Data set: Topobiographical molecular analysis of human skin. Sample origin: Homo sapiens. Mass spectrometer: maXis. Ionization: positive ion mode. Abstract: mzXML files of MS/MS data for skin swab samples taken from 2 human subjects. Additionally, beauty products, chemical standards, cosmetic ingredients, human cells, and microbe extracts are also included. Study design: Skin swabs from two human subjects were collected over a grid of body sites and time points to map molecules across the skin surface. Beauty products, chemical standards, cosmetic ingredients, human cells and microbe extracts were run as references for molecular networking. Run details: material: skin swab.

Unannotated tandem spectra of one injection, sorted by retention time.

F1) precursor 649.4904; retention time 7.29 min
633.461:31 605.397:34 600.408:33 567.022:36 557.471:39 545.765:44 525.839:36 488.718:49 385.193:31 378.244:41 375.192:33 367.342:34 366.138:36 365.136:56 348.017:34 339.110:69 338.112:180 337.103:999 335.146:34 307.261:49 307.156:31 283.262:56 281.177:44 233.175:34 115.882:44

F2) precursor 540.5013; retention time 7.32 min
525.425:83 524.425:377 523.421:999 329.303:85 327.202:151 286.281:36 285.278:118 265.163:34 241.253:48 239.148:32 221.137:87 177.113:170 133.086:154

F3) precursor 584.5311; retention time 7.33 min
570.468:62 569.459:98 568.448:194 567.445:999 506.798:37 480.401:32 479.395:40 372.229:35 371.228:284 353.214:46 337.092:52 330.308:44 329.305:126 309.191:46 286.283:46 285.280:126 283.178:49 265.165:69 242.260:36 241.255:96 221.140:77 215.149:41 178.111:53 177.112:82 133.086:207 117.093:49 111.115:33 103.958:36

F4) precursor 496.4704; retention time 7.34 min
481.399:73 480.399:336 479.395:999 391.341:37 329.303:102 285.276:160 283.176:264 265.164:40 239.148:40 221.138:47 197.225:35 177.111:152 134.089:33 133.086:234

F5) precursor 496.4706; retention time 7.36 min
481.398:86 480.399:325 479.394:999 435.364:43 329.304:73 285.277:129 283.175:201 265.163:34 221.137:57 177.113:109 133.086:134

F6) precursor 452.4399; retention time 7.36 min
437.373:108 436.371:298 435.368:999 391.341:31 329.303:47 285.280:91 240.152:65 239.148:369 221.141:32 177.111:72 141.162:31 133.085:192

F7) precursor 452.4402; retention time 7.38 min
437.374:45 436.371:388 435.368:999 391.339:31 329.303:91 285.277:105 239.149:408 221.140:47 197.226:57 195.126:36 177.111:178 151.093:48 141.166:73 133.086:301 117.091:33 113.132:31 111.115:30

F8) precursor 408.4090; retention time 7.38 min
393.349:85 392.344:289 391.342:999 329.306:47 285.278:55 241.247:32 198.224:33 197.226:73 197.124:30 196.129:51 195.122:545 177.111:113 151.090:58 134.089:33 133.087:294 111.116:30

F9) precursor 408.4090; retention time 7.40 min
392.349:195 391.341:999 391.237:52 357.118:64 347.302:49 330.301:49 325.272:57 304.297:49 303.286:49 294.169:64 286.285:54 285.275:92 235.131:49 230.052:47 209.140:94 197.222:45 196.124:109 195.124:225 178.113:52 177.114:146 166.091:59 161.006:47 159.047:49 135.119:49 134.090:54 133.086:252 129.071:47 107.071:54

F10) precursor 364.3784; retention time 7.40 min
349.324:80 348.321:58 347.314:576 347.268:72 334.193:76 289.208:80 263.047:83 259.268:76 243.101:141 242.261:90 241.251:47 229.956:87 207.006:76 197.230:156 167.118:105 164.081:130 155.174:80 152.095:159 151.095:999 145.026:69 133.085:192 127.148:58 125.135:69 118.093:83 114.138:98 97.105:98

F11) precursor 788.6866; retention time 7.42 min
774.637:322 772.576:609 771.560:339 743.255:355 731.330:322 704.145:322 655.354:474 495.258:322 493.980:372 490.016:440 462.104:322 449.793:372 425.272:322 389.246:372 371.078:440 365.123:542 355.040:406 352.180:355 338.104:796 311.298:406 247.193:609 231.194:491 219.121:389 193.130:457 174.157:305 173.155:999 115.112:576 115.077:491

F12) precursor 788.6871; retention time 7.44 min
785.516:416 771.587:321 634.939:250 561.398:250 551.255:547 447.359:285 395.358:250 377.220:238 376.182:285 365.137:523 346.369:238 337.107:285 290.251:321 289.239:357 283.258:226 279.088:261 273.187:238 231.196:594 196.965:226 177.152:309 175.137:238 174.163:261 173.154:999 165.134:238 148.887:273 116.120:297 115.111:297 94.071:250

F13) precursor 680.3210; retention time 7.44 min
367.136:56 366.139:299 365.137:999 339.108:67 338.107:140 337.105:548

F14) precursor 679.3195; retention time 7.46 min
367.138:53 366.140:257 365.136:999 338.107:98 337.105:596

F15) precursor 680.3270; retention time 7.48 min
367.142:58 366.140:227 365.136:999 338.109:143 337.106:539

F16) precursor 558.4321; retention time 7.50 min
556.898:206 556.407:386 555.898:999 555.443:129 555.395:700 555.332:160 549.868:206 549.366:278 547.397:232 546.893:129 532.332:124 486.321:129 463.250:113 437.238:139 394.220:124 393.205:113 372.201:124 365.124:185 310.284:515 309.279:845 283.171:129 204.156:134 144.077:113 135.107:113 133.083:113 123.119:134 111.071:149 105.035:206

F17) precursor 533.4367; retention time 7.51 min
528.843:85 527.850:117 527.346:199 525.866:195 525.374:373 524.867:341 471.826:89 457.345:164 451.354:89 447.813:85 435.366:100 408.732:107 378.913:78 349.187:82 318.208:75 310.285:132 309.279:999 295.091:82 279.194:75 265.247:85 248.247:78 247.235:82 235.148:85 207.977:82 166.091:103 133.088:75 121.104:103 101.069:78

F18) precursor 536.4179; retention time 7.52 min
534.385:427 533.888:999 533.384:529 528.858:113 528.418:113 527.848:140 527.352:216 525.880:248 525.372:324 524.868:518 471.295:113 458.343:248 457.346:302 418.265:140 393.214:113 384.179:119 349.190:178 328.965:119 325.197:119 311.280:130 310.281:437 309.279:966 262.138:135 254.133:108 240.151:124 177.117:124 133.087:173 95.086:135

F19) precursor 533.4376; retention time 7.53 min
531.370:196 530.353:129 527.350:149 525.867:299 525.373:505 524.867:721 457.348:170 453.391:180 452.389:237 450.299:134 435.370:268 399.273:118 353.139:139 337.105:144 310.286:288 309.281:999 277.088:113 274.177:129 273.263:118 265.170:129 243.155:124 233.071:134 223.100:134 199.125:139 196.973:113 135.112:237 102.073:118 89.060:129

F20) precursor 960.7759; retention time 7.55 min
951.910:61 944.668:81 943.641:103 759.101:61 680.137:71 653.071:61 648.380:61 547.438:61 444.395:81 399.146:74 365.136:64 337.100:45 311.290:81 310.280:345 309.281:999 239.003:71 229.088:71 219.209:64 217.098:77 177.101:77 169.108:64 141.069:61 133.087:64 121.100:68 116.064:68 109.100:74

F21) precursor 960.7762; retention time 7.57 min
957.845:43 957.643:49 943.666:86 923.364:45 918.073:43 897.009:56 896.497:47 773.492:43 737.283:45 683.361:60 680.915:43 612.358:43 486.172:51 485.327:45 398.336:43 366.151:51 337.140:56 337.107:43 335.281:45 328.828:47 310.281:137 309.279:999 184.884:43 140.975:41 133.083:45 114.090:51 101.059:41 95.084:45

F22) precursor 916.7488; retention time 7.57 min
789.989:391 677.977:402 637.963:94 635.973:83 566.949:98 565.962:148 477.314:87 453.953:130 451.933:116 433.941:80 342.912:80 339.935:98 330.970:80 321.931:250 320.976:87 319.933:80 310.282:355 309.280:999 259.954:91 249.898:83 235.982:83 229.922:80 203.180:83 189.955:94 185.954:105 175.994:87 139.116:148 123.119:80

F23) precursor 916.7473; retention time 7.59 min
899.629:246 789.999:342 678.992:49 677.976:175 565.963:66 545.969:79 451.953:60 433.937:58 431.960:81 413.938:51 337.098:64 321.926:192 311.286:75 310.284:213 309.354:53 309.280:999 302.244:53 265.260:51 251.932:56 250.915:53 248.918:47 247.932:66 245.231:58 229.920:47 221.136:60 151.120:64 133.088:94 121.112:47

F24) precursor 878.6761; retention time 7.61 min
876.626:749 875.636:658 874.707:477 874.631:999 859.602:636 857.607:409 740.298:431 681.387:431 671.197:454 612.260:454 596.343:363 595.329:500 540.862:431 531.319:454 509.343:454 435.206:454 411.248:431 366.128:477 365.118:500 355.272:431 310.285:522 295.046:522 285.216:431 265.121:500 254.134:545 123.042:477 121.098:567

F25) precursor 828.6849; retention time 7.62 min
814.189:40 813.584:56 812.590:123 811.577:137 787.958:46 742.756:40 705.542:39 630.388:40 513.543:44 461.105:39 442.365:42 365.131:44 353.306:51 330.214:42 311.280:74 310.280:395 309.279:999 299.245:37 292.236:46 267.158:46 265.167:39 231.194:39 195.169:39 194.112:39 191.165:40 173.153:127 161.130:37 133.086:42

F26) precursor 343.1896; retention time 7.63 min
341.278:35 339.209:39 323.085:41 313.206:37 301.153:35 279.234:35 269.252:37 241.237:44 240.238:35 199.102:44 164.078:102 163.076:999 149.057:37 141.114:46 106.041:41 105.033:454 93.938:48

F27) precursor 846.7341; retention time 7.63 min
844.606:446 829.619:531 803.561:510 701.488:446 544.929:468 538.054:468 536.653:489 529.328:489 463.353:765 459.267:531 389.082:446 365.341:510 365.291:425 357.209:468 338.112:744 333.285:510 331.236:531 329.005:531 297.188:489 289.239:446 250.212:468 249.144:446 245.147:468 233.169:999 231.193:999 203.188:468 173.152:468 148.080:468

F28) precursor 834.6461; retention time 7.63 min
830.669:840 830.604:545 787.333:477 786.542:500 747.837:477 635.695:522 605.172:477 602.168:500 582.480:477 551.304:999 537.100:636 472.877:454 435.388:454 394.098:431 375.238:431 337.099:431 329.207:454 312.302:454 311.221:431 310.292:500 303.203:522 297.133:431 232.204:567 227.193:454 175.138:590 157.120:522 136.126:500 115.111:454

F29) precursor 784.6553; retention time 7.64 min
781.264:45 769.558:97 768.546:110 767.552:267 444.115:63 441.354:52 430.272:45 366.143:45 361.982:45 353.305:54 353.218:52 338.104:54 337.098:83 335.306:45 330.926:45 310.281:224 309.278:999 265.163:70 264.264:43 250.137:47 247.243:47 185.889:43 177.113:43 175.099:67 147.143:65 139.114:49 133.088:92 111.115:43

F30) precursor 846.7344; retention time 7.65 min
831.649:328 830.609:437 829.620:827 820.068:375 808.421:343 802.164:328 696.689:406 551.444:500 463.364:359 347.276:562 347.209:312 337.102:421 331.212:469 328.965:328 309.239:375 289.977:312 289.222:359 249.207:343 249.150:328 232.202:437 231.194:952 213.048:312 182.892:312 175.136:375 173.157:999 151.110:312 117.084:343 115.111:469

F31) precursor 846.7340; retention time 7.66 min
842.498:291 831.622:278 829.645:708 808.006:367 792.536:278 784.936:291 751.958:278 695.288:278 660.015:342 620.929:291 562.831:291 553.362:291 542.380:266 535.309:266 349.272:291 293.164:266 292.868:253 289.232:481 269.934:291 231.198:544 217.177:266 203.052:253 174.156:266 173.153:999 117.116:253 117.091:531 115.111:607 107.088:278

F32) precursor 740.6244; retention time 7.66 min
724.527:121 723.516:302 679.385:63 598.295:78 586.796:69 505.308:66 428.150:75 395.227:75 365.139:97 354.224:66 311.284:75 310.282:223 309.379:78 309.279:999 292.232:63 291.264:72 264.979:63 233.178:75 192.926:63 189.115:63 182.997:63 174.150:66 147.112:75 145.086:66 133.079:72 105.037:87 99.080:72 95.090:75

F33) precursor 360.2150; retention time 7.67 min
164.079:130 163.196:30 163.076:999 106.036:46 105.034:458

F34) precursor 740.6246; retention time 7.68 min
736.392:65 727.909:65 725.524:79 723.521:273 723.191:76 500.333:82 463.255:62 438.789:73 394.366:62 384.242:62 365.136:118 364.779:65 353.218:76 353.072:68 352.210:65 339.125:62 337.103:62 335.293:68 330.908:65 310.283:229 309.277:999 309.193:71 265.257:62 227.059:88 215.143:73 177.107:71 154.092:71 109.101:62

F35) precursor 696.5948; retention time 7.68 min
694.607:146 681.511:69 681.465:69 679.495:288 671.784:73 659.121:69 548.746:69 519.285:69 491.042:83 477.167:76 442.355:80 429.307:69 408.318:97 381.119:73 337.096:90 315.981:76 314.911:104 311.293:90 310.280:139 309.279:999 291.224:83 271.927:80 265.166:69 233.111:76 225.996:80 221.140:69 149.061:76 95.086:76

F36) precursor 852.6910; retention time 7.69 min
850.036:624 849.658:656 848.642:562 848.625:656 836.846:656 808.020:999 699.899:656 579.705:593 575.195:624 539.799:593 536.363:687 509.343:624 509.258:593 494.542:812 490.249:624 410.048:624 404.770:624 365.134:468 337.101:437 326.374:719 289.165:656 272.179:656 239.237:593 197.121:749 190.125:624

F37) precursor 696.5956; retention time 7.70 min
680.502:139 679.497:426 674.379:84 665.892:97 516.340:84 441.372:84 415.270:80 382.118:118 381.111:253 365.132:156 355.302:101 353.304:131 353.077:139 337.104:164 318.839:80 311.298:84 310.286:194 310.184:101 309.280:999 291.142:89 263.195:89 244.173:80 221.130:84 177.117:80 135.119:89 133.083:101 121.100:93 95.082:89

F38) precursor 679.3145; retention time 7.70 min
367.143:56 366.138:152 365.136:999 339.110:37 338.108:108 337.105:491

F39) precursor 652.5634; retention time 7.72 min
636.483:54 635.481:99 339.110:38 338.108:270 337.105:999 310.281:65 309.279:173

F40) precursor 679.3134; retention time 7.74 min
367.147:63 366.140:303 365.136:999 338.108:124 337.104:558

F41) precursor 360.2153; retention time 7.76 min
164.079:139 163.075:999 105.034:305

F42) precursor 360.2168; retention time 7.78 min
357.235:39 165.085:41 164.078:192 163.075:999 106.037:53 105.033:417

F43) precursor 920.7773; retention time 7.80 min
790.990:261 789.994:926 678.969:277 677.974:999 566.951:173 565.966:790 545.965:246 523.955:162 453.952:157 451.959:152 442.984:152 433.941:199 431.942:157 411.938:230 370.976:173 362.934:188 361.949:162 341.932:256 321.928:350 320.925:288 319.934:256 256.962:225 254.977:241 250.913:173 247.933:214 238.958:194 229.927:288 166.029:204

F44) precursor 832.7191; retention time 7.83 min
830.050:612 817.619:677 815.615:870 719.421:709 706.922:741 650.731:773 595.483:709 591.350:741 554.316:741 523.338:741 519.049:677 495.378:612 489.264:612 454.710:709 431.770:612 425.300:612 409.343:999 401.358:644 398.249:612 358.363:967 335.250:644 291.217:612 265.170:677 254.143:838 177.109:612 175.138:805 133.087:580 105.031:644

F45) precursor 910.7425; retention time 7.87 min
909.113:471 907.687:415 906.704:999 835.466:433 789.533:377 775.567:358 747.537:358 675.473:452 593.771:415 559.369:509 556.898:415 521.303:396 424.321:415 365.130:358 313.146:358 233.199:396 231.199:377 219.177:377 207.058:396

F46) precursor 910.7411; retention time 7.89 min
907.708:666 907.631:472 906.700:999 861.532:583 777.567:527 677.505:610 623.433:527 563.364:638 529.227:527 355.250:555 343.135:638 337.105:361 331.223:666 327.201:527 227.181:527 117.093:527

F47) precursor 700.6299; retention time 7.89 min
696.652:260 684.527:740 683.525:935 639.500:272 619.359:298 585.405:285 454.269:285 446.392:272 435.235:350 408.065:260 384.117:272 360.178:311 343.158:454 339.110:285 337.102:415 327.201:298 313.315:272 301.011:285 289.107:272 265.937:285 226.268:298 221.139:350 177.102:324 164.081:480 163.075:999 133.084:584 125.139:363 113.920:247

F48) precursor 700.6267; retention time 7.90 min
697.586:112 685.543:230 684.535:461 683.534:999 674.719:168 656.633:118 639.494:146 633.456:112 508.424:135 449.321:118 367.217:118 354.849:118 343.159:202 337.110:320 313.306:342 266.168:129 265.154:124 249.169:112 239.151:281 236.135:157 235.796:146 222.133:118 221.136:197 178.119:118 177.111:140 173.129:129 163.074:876 135.100:118

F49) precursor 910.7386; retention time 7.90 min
908.708:405 907.695:999 906.700:675 905.736:540 840.825:513 786.898:540 737.497:459 618.899:513 550.807:594 455.363:513 414.856:567 228.138:594

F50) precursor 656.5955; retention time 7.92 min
654.484:200 641.519:280 640.506:424 639.508:999 578.394:184 551.453:288 533.420:224 507.411:232 495.710:184 415.262:376 401.376:176 339.106:248 338.110:192 337.106:687 335.882:176 325.272:192 325.226:200 302.265:168 243.152:168 223.095:232 221.140:392 177.115:304 176.147:176 161.119:200 160.981:176 155.120:168 133.083:320 117.093:376

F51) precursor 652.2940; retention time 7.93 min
639.502:69 415.262:46 339.114:46 338.106:188 337.104:999 323.739:34 133.088:32
